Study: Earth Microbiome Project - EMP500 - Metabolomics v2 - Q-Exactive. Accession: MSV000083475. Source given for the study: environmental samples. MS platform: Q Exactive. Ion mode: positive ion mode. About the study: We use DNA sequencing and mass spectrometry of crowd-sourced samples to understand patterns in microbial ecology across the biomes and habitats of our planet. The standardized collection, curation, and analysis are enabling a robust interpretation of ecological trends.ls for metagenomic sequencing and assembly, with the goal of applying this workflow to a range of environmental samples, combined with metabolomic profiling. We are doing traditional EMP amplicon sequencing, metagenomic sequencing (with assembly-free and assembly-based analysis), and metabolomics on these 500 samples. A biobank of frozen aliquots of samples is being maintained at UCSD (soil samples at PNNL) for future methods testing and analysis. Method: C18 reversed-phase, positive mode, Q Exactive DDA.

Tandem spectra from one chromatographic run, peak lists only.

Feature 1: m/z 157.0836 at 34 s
strong (>30%): 115.9640 133.9745
medium (5-30%): 74.9378 86.0965 92.9481 157.0842
weak (<5%): 70.0655 110.9586 116.9717

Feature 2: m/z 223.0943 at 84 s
strong (>30%): 223.0941
medium (5-30%): 120.0528 120.0806 171.8420 176.9806 199.9948

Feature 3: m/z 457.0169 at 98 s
strong (>30%): 58.0655 86.0965
medium (5-30%): 457.0163
weak (<5%): 114.9989 266.0621

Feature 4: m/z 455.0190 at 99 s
strong (>30%): 58.0656 86.0965
medium (5-30%): 455.0199
weak (<5%): 159.8029

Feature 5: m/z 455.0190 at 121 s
strong (>30%): 58.0656 86.0965
medium (5-30%): 455.0198
weak (<5%): 169.0851 301.8039

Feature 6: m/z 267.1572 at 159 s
strong (>30%): 120.0807 267.1565
medium (5-30%): 70.9761 140.0551 184.8930 249.1479

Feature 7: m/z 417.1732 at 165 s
strong (>30%): 417.1738
medium (5-30%): 58.0655 70.0652 72.0810 86.0965 159.1123 264.8313 269.9934

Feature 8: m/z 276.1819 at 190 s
strong (>30%): 276.1816
medium (5-30%): 203.1294 221.1405 249.1340
weak (<5%): 51.0593 77.9986 86.0965 259.1115

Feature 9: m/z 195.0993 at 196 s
strong (>30%): 135.0439 136.0473 195.0994
medium (5-30%): 58.0657 59.0660 59.0688 93.0702

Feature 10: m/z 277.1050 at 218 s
strong (>30%): 277.1049
medium (5-30%): 80.0699 88.0978 136.0622 137.0459 147.9494 205.9412 205.9614 261.9925

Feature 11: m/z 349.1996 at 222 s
strong (>30%): 349.1983
medium (5-30%): 81.0701 87.0531 109.0651 133.1003 288.8634 319.8305 331.1877

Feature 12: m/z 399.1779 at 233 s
strong (>30%): 399.1783
medium (5-30%): 86.0967 103.0831 123.8339 125.0594 163.1115 267.0713 268.9043 281.7769

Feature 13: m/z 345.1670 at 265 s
strong (>30%): 345.1674
medium (5-30%): 56.9652 74.0602 247.0938 285.2393 301.1762
weak (<5%): 74.8871 95.0486 152.0810 237.0431

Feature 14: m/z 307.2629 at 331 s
strong (>30%): 81.0699 95.0854 289.1920 307.2600
medium (5-30%): 67.0546 93.0700 107.0853 121.1011 145.1011 289.2525

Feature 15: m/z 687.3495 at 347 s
strong (>30%): 289.1409 687.3481
medium (5-30%): 229.1202 231.1351 259.1305 361.2744 405.1678 419.1824 609.3159 669.3430

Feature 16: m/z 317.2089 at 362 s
strong (>30%): 299.1986 317.2066
medium (5-30%): 69.0701 81.0698 83.0856 91.0543 107.0854 119.0853 133.1007 145.1017

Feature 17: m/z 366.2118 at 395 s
strong (>30%): 348.2614 366.2129
medium (5-30%): 306.2509 320.2662
weak (<5%): 57.0703

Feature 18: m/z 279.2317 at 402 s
strong (>30%): 57.0703 67.0546 71.0858 81.0700 93.0698 95.0854 107.0855 121.1010 149.0962
medium (5-30%): 163.1117

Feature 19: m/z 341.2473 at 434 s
strong (>30%): 117.0697 309.2210 341.2504
medium (5-30%): 91.0542 129.0697 131.0853 143.0854 157.1011 171.1168 267.2105

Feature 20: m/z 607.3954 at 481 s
strong (>30%): 331.1877 607.3961
medium (5-30%): 233.1151 299.1995 313.1770
weak (<5%): 398.4510 405.0876 471.2834 501.3510 585.5403

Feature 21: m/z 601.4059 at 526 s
strong (>30%): 151.0364 345.1671
medium (5-30%): 181.0461 313.3879 327.1566 500.1052 601.4102
weak (<5%): 359.0894 487.5236 531.1251

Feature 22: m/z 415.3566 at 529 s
strong (>30%): 119.0854 415.3596
medium (5-30%): 95.0854 107.0856 109.1010 133.1013 175.1480 379.3356 387.3607 397.3462

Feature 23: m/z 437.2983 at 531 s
strong (>30%): 437.2959
medium (5-30%): 97.1008
weak (<5%): 83.0858 103.8582 340.2744

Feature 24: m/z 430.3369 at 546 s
strong (>30%): 90.9766 430.3354
medium (5-30%): 80.0345 158.9638 226.9514 337.8842 361.7646

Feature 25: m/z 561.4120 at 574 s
strong (>30%): 561.4117
medium (5-30%): 151.0364 435.3079
weak (<5%): 179.0384 196.9730 231.8408 277.1393 351.1773 371.0501 375.9832

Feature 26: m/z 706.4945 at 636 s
strong (>30%): 383.1404 439.2025 495.2655 551.3278 607.3907
medium (5-30%): 57.0704 327.0779 663.4527

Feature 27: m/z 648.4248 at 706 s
strong (>30%): 392.1855 420.2156
medium (5-30%): 140.0377 162.0195 392.2415 425.1695 648.4216
weak (<5%): 548.4226

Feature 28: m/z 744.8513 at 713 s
strong (>30%): 64.9778 200.9521
medium (5-30%): 158.9636 226.9522 336.9272 404.9144
weak (<5%): 90.9764 347.1116 378.1119

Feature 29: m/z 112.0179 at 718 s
strong (>30%): 70.9421 88.9524 89.0019 98.0072
medium (5-30%): 88.0043 106.9629

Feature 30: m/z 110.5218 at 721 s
strong (>30%): 87.0041
medium (5-30%): 77.9989 88.0041 97.0095
weak (<5%): 72.9373 90.9476 96.0092

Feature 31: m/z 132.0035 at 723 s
strong (>30%): 72.9374 88.0042 90.9477 113.9636 122.0192
medium (5-30%): 89.0020 90.9032 97.0095 99.0032 108.9582

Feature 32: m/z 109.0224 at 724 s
strong (>30%): 67.9352 86.0065
medium (5-30%): 77.0013 85.9455 95.0117
weak (<5%): 68.9430 103.9559

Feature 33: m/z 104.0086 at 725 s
strong (>30%): 62.9294 97.0076
medium (5-30%): 78.9972 99.0032
weak (<5%): 60.9869

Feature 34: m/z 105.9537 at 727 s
strong (>30%): 64.9276 97.0076
medium (5-30%): 78.9973 99.0033
weak (<5%): 60.9869 64.9552
